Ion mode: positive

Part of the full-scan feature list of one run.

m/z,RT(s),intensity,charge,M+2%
730.728,945,2.1e1,-,-
573.400,945,1.9e1,-,-
729.698,945,1.8e1,-,-
555.567,946,6.6e1,-,-
186.981,946,4.5e1,-,-
572.519,946,4.5e1,-,-
705.703,946,2.7e1,-,-
664.675,946,6.9e1,-,-
537.520,946,5.7e1,-,-
726.677,946,2.1e1,-,-
656.616,947,5.2e1,-,-
480.457,947,3.8e1,-,-
698.649,947,3.0e1,-,-
497.483,947,2.8e1,-,-
669.616,947,2.0e1,-,-
140.960,947,1.3e1,-,-
619.599,947,5.5e1,-,-
690.687,947,5.4e1,-,-
635.619,947,4.7e1,-,-
384.351,947,4.1e1,-,-
529.380,947,3.5e1,-,-
673.632,947,3.2e1,-,-
573.507,947,3.2e1,-,-
691.680,947,3.1e1,-,-
629.583,947,3.1e1,-,-
383.276,947,2.2e1,-,-
685.611,947,1.8e1,-,-
600.544,948,6.0e1,-,-
539.533,948,5.9e1,-,-
182.965,948,4.7e1,-,-
243.889,948,3.0e1,-,-
686.661,948,4.1e1,-,-
478.439,948,2.9e1,-,-
339.348,948,2.6e1,-,-
435.315,948,1.7e1,-,-
593.575,949,7.3e1,-,-
712.659,949,2.1e1,-,-
138.976,949,1.7e1,-,-
520.491,949,5.9e1,-,-
583.600,949,4.6e1,-,-
547.499,949,3.8e1,-,-
525.512,949,3.7e1,-,-
509.486,949,3.7e1,-,-
684.630,949,3.5e1,-,-
643.587,949,3.5e1,-,-
613.535,949,2.7e1,-,-
573.515,949,2.6e1,-,-
696.671,949,2.4e1,-,-
136.025,949,2.0e1,-,-
719.715,949,1.8e1,-,-
505.448,949,1.8e1,-,-
110.018,949,1.3e1,-,-
186.142,949,1.3e1,-,-
623.631,950,5.3e1,-,-
112.516,950,3.8e1,-,-
588.550,950,7.6e1,-,-
614.549,950,5.0e1,-,-
641.575,950,2.3e1,-,-
707.697,950,2.3e1,-,-
571.486,950,2.3e1,-,-
529.242,950,1.9e1,-,-
628.577,951,6.4e1,-,-
666.689,951,5.5e1,-,-
612.643,951,3.9e1,-,-
544.479,951,3.9e1,-,-
689.665,951,3.4e1,-,-
561.509,951,3.2e1,-,-
103.960,951,2.6e1,-,-
456.458,951,2.3e1,-,-
507.460,951,2.2e1,-,-
472.494,951,2.1e1,-,-
740.703,951,2.1e1,-,-
699.666,951,1.8e1,-,-
557.564,951,1.8e1,-,-
551.537,951,6.0e1,-,-
663.652,951,5.2e1,-,-
482.468,951,5.2e1,-,-
647.640,951,4.5e1,-,-
518.465,951,4.4e1,1,-
558.494,951,4.4e1,-,-
712.672,951,2.6e1,-,-
450.396,951,2.4e1,-,-
717.708,951,2.1e1,-,-
520.483,952,6.8e1,-,-
621.618,952,5.7e1,-,-
494.466,952,5.3e1,1,-
686.655,952,4.7e1,-,-
549.519,952,4.7e1,-,-
698.661,952,2.4e1,-,-
685.440,952,1.7e1,-,-
454.437,952,1.7e1,-,-
647.623,952,4.7e1,-,-
535.495,952,4.4e1,-,-
679.683,952,3.8e1,-,-
716.696,952,3.6e1,-,-
570.482,952,2.9e1,-,-
499.505,952,2.5e1,-,-
734.778,952,2.4e1,-,-
243.885,952,2.1e1,-,-
746.717,952,2.1e1,-,-
